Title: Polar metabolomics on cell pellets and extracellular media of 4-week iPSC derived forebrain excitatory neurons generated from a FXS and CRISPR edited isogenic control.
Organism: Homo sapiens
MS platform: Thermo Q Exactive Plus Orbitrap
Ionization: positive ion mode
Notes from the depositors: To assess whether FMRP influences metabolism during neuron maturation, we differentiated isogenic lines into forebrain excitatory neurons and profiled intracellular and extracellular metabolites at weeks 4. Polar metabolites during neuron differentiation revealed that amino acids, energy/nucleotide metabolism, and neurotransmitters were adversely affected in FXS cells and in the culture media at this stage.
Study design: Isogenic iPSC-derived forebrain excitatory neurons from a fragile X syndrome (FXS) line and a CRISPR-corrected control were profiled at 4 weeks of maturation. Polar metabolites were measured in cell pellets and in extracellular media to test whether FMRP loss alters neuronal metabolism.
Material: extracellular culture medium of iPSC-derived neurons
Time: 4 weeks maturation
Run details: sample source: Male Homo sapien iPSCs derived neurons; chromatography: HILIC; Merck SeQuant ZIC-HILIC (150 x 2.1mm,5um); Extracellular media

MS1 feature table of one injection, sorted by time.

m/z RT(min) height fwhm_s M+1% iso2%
97.040 3.25 3.4e5 14 - -
130.098 3.25 7.9e4 14 - -
214.108 3.25 4.6e4 7 - -
229.118 3.27 1.2e5 37 - -
120.066 3.27 1.1e5 27 - -
510.136 3.27 1.0e5 19 - -
309.227 3.27 5.6e4 33 - -
236.165 3.27 4.4e4 24 - -
170.118 3.30 3.1e5 26 - -
235.119 3.30 2.7e5 17 - -
91.030 3.30 1.7e5 111 - -
416.373 3.30 1.4e5 125 - -
220.108 3.30 1.4e5 22 - -
168.090 3.30 1.0e5 12 - -
146.154 3.30 8.1e4 50 - -
339.264 3.30 6.6e4 29 - -
865.141 3.30 5.6e4 9 - -
532.439 3.30 5.4e4 40 - -
193.118 3.30 4.8e4 9 - -
139.098 3.32 1.3e5 37 - -
399.027 3.32 8.4e4 16 - -
186.222 3.32 5.7e4 39 - -
153.091 3.32 4.4e4 17 - -
166.123 3.32 4.0e4 17 - -
124.112 3.34 9.9e4 63 - -
466.047 3.34 6.0e4 10 - -
184.108 3.34 5.9e4 27 - -
244.060 3.34 5.2e4 14 - -
202.144 3.34 5.0e4 10 - -
218.139 3.34 4.7e4 17 - -
263.096 3.37 5.1e5 19 15 -
288.155 3.37 1.3e5 26 - -
239.128 3.37 4.9e4 32 - -
150.092 3.37 4.3e4 19 - -
171.121 3.37 4.1e4 16 - -
188.092 3.39 1.2e5 37 - -
250.093 3.39 7.8e4 14 - -
316.175 3.39 6.4e4 37 - -
140.057 3.39 5.7e4 72 - -
184.097 3.42 1.5e5 23 - -
209.154 3.42 4.6e4 32 - -
122.060 3.42 4.2e4 12 - -
200.165 3.42 3.8e4 13 - -
115.076 3.42 3.3e4 7 - -
197.129 3.44 4.7e4 23 - -
130.086 3.46 3.3e5 26 - -
87.100 3.46 6.3e4 22 - -
181.097 3.46 5.0e4 22 - -
200.237 3.46 4.4e4 24 - -
214.144 3.46 4.0e4 10 - -
210.099 3.46 3.3e4 10 - -
197.103 3.49 3.3e5 17 - -
149.071 3.49 2.1e5 17 - -
343.307 3.49 4.9e4 19 - -
195.088 3.49 4.1e4 12 - -
173.082 3.51 3.9e4 12 - -
162.113 3.54 4.7e4 20 - -
135.081 3.56 5.3e4 85 - -
209.060 3.56 4.8e4 14 - -
252.109 3.58 9.9e4 13 - -
236.073 3.58 5.7e4 30 - -
212.165 3.58 5.3e4 73 - -
74.072 3.58 5.0e4 14 - -
388.101 3.58 3.9e4 6 - -
113.046 3.58 3.4e4 9 - -
121.040 3.61 4.6e5 16 - -
139.050 3.61 3.6e5 19 - -
143.082 3.61 2.3e5 94 - -
106.087 3.61 2.0e5 95 - -
168.946 3.61 7.4e4 76 - -
191.180 3.61 4.8e4 33 - -
93.045 3.61 4.5e4 13 - -
95.024 3.61 4.4e4 11 - -
124.042 3.61 3.6e4 16 - -
144.928 3.63 3.0e5 78 - -
137.082 3.63 2.5e5 46 - -
169.097 3.63 8.4e4 103 - -
191.093 3.63 7.8e4 94 - -
185.129 3.63 5.7e4 66 - -
183.113 3.63 4.9e4 9 - -
259.190 3.63 4.8e4 73 - -
201.160 3.63 4.6e4 12 - -
183.149 3.63 4.6e4 19 - -
147.076 3.63 3.9e4 10 - -
188.107 3.63 3.4e4 9 - -
133.076 3.63 3.2e4 13 - -
146.027 3.66 1.1e5 19 - -
170.060 3.66 1.0e5 10 - -
135.067 3.66 9.6e4 98 - -
158.093 3.66 3.7e4 12 - -
170.066 3.68 1.8e5 17 - -
184.133 3.68 6.2e4 39 - -
163.112 3.68 5.9e4 82 - -
393.297 3.68 5.8e4 76 - -
531.407 3.68 5.0e4 13 - -
182.081 3.68 5.0e4 9 - -
263.139 3.68 4.3e4 30 - -
133.101 3.68 4.0e4 23 - -
124.076 3.70 6.4e5 14 - -
195.081 3.70 1.5e5 13 - -
